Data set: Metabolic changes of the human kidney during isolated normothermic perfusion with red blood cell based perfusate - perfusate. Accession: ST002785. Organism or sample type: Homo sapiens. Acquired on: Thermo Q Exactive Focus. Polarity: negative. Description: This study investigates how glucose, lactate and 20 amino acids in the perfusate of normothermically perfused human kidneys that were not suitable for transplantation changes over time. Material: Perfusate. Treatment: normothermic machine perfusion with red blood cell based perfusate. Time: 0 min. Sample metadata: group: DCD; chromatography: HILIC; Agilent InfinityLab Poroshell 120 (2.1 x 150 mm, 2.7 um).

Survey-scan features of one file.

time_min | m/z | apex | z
12.32 | 156.012 | 5.2e4 | -
12.32 | 125.024 | 3.2e4 | -
12.33 | 117.019 | 9.6e4 | -
12.33 | 143.071 | 8.0e4 | -
12.33 | 139.000 | 6.7e4 | -
12.33 | 762.782 | 4.8e4 | -
12.33 | 236.971 | 4.2e4 | -
12.33 | 394.872 | 6.5e4 | -
12.33 | 122.025 | 3.5e4 | -
12.33 | 96.986 | 3.3e4 | -
12.34 | 174.899 | 1.1e5 | -
12.34 | 144.975 | 8.3e4 | -
12.34 | 450.812 | 6.8e4 | -
12.34 | 684.714 | 4.5e4 | -
12.34 | 296.920 | 3.8e4 | -
12.34 | 430.848 | 3.6e4 | -
12.35 | 205.035 | 1.3e5 | -
12.35 | 157.050 | 1.1e5 | -
12.35 | 624.777 | 9.6e4 | -
12.35 | 412.857 | 9.5e4 | -
12.35 | 156.894 | 7.6e4 | -
12.35 | 546.791 | 6.0e4 | -
12.35 | 582.001 | 5.3e4 | -
12.35 | 280.908 | 5.1e4 | -
12.35 | 521.980 | 4.7e4 | -
12.35 | 111.947 | 3.1e4 | -
12.35 | 586.822 | 2.3e5 | -
12.35 | 177.040 | 1.7e5 | -
12.35 | 296.895 | 1.5e5 | -
12.35 | 289.075 | 1.3e5 | -
12.35 | 174.012 | 8.8e4 | -
12.35 | 190.950 | 4.5e4 | -
12.36 | 149.009 | 1.0e5 | -
12.36 | 157.044 | 6.0e4 | -
12.36 | 334.850 | 6.0e4 | -
12.36 | 173.071 | 4.5e4 | -
12.36 | 270.062 | 4.2e4 | -
12.36 | 343.322 | 4.1e4 | -
12.36 | 280.927 | 3.6e4 | -
12.36 | 245.015 | 3.5e4 | -
12.36 | 334.869 | 3.4e4 | -
12.36 | 332.871 | 2.4e5 | -
12.36 | 315.041 | 1.6e5 | -
12.36 | 236.918 | 1.0e5 | -
12.36 | 191.055 | 8.7e4 | -
12.36 | 220.887 | 7.1e4 | -
12.36 | 247.990 | 6.9e4 | -
12.37 | 278.929 | 2.2e5 | -
12.37 | 162.041 | 1.6e5 | -
12.37 | 330.882 | 1.4e5 | -
12.37 | 239.016 | 7.9e4 | -
12.37 | 76.979 | 6.8e4 | -
12.37 | 190.035 | 6.7e4 | -
12.37 | 646.758 | 6.7e4 | -
12.37 | 274.960 | 5.7e4 | -
12.37 | 659.986 | 5.1e4 | -
12.37 | 318.921 | 4.9e4 | -
12.37 | 336.971 | 1.8e5 | -
12.37 | 163.024 | 1.7e5 | -
12.37 | 166.022 | 1.6e5 | -
12.37 | 530.817 | 1.5e5 | -
12.37 | 252.905 | 1.2e5 | -
12.37 | 115.003 | 1.0e5 | -
12.37 | 630.785 | 9.7e4 | -
12.37 | 528.827 | 5.9e4 | -
12.37 | 411.862 | 5.0e4 | -
12.37 | 315.254 | 3.3e4 | -
12.37 | 143.035 | 3.1e4 | -
12.37 | 88.012 | 2.9e4 | -
12.38 | 234.894 | 2.6e5 | -
12.38 | 161.045 | 2.5e5 | -
12.38 | 570.848 | 2.3e5 | -
12.38 | 318.876 | 1.6e5 | -
12.38 | 474.895 | 1.2e5 | -
12.38 | 466.058 | 9.9e4 | -
12.38 | 668.740 | 7.6e4 | -
12.38 | 418.974 | 6.7e4 | -
12.38 | 290.861 | 6.7e4 | -
12.38 | 380.877 | 5.5e4 | -
12.38 | 139.081 | 5.4e4 | -
12.38 | 178.934 | 5.0e4 | -
12.38 | 325.184 | 3.5e4 | -
12.38 | 198.981 | 6.5e4 | -
12.38 | 132.030 | 5.6e4 | -
12.38 | 248.973 | 3.8e4 | -
12.39 | 274.887 | 2.7e5 | -
12.39 | 608.803 | 1.5e5 | -
12.39 | 105.019 | 1.4e5 | -
12.39 | 280.900 | 1.1e5 | -
12.39 | 414.874 | 1.0e5 | -
12.39 | 195.051 | 1.0e5 | -
12.39 | 180.951 | 9.9e4 | -
12.39 | 496.877 | 6.3e4 | -
12.39 | 147.049 | 5.7e4 | -
12.39 | 264.953 | 5.4e4 | -
12.39 | 187.072 | 4.7e4 | -
12.39 | 293.926 | 4.3e4 | -
12.39 | 293.176 | 3.5e4 | -
12.40 | 204.913 | 1.4e5 | -
12.40 | 240.973 | 1.3e5 | -
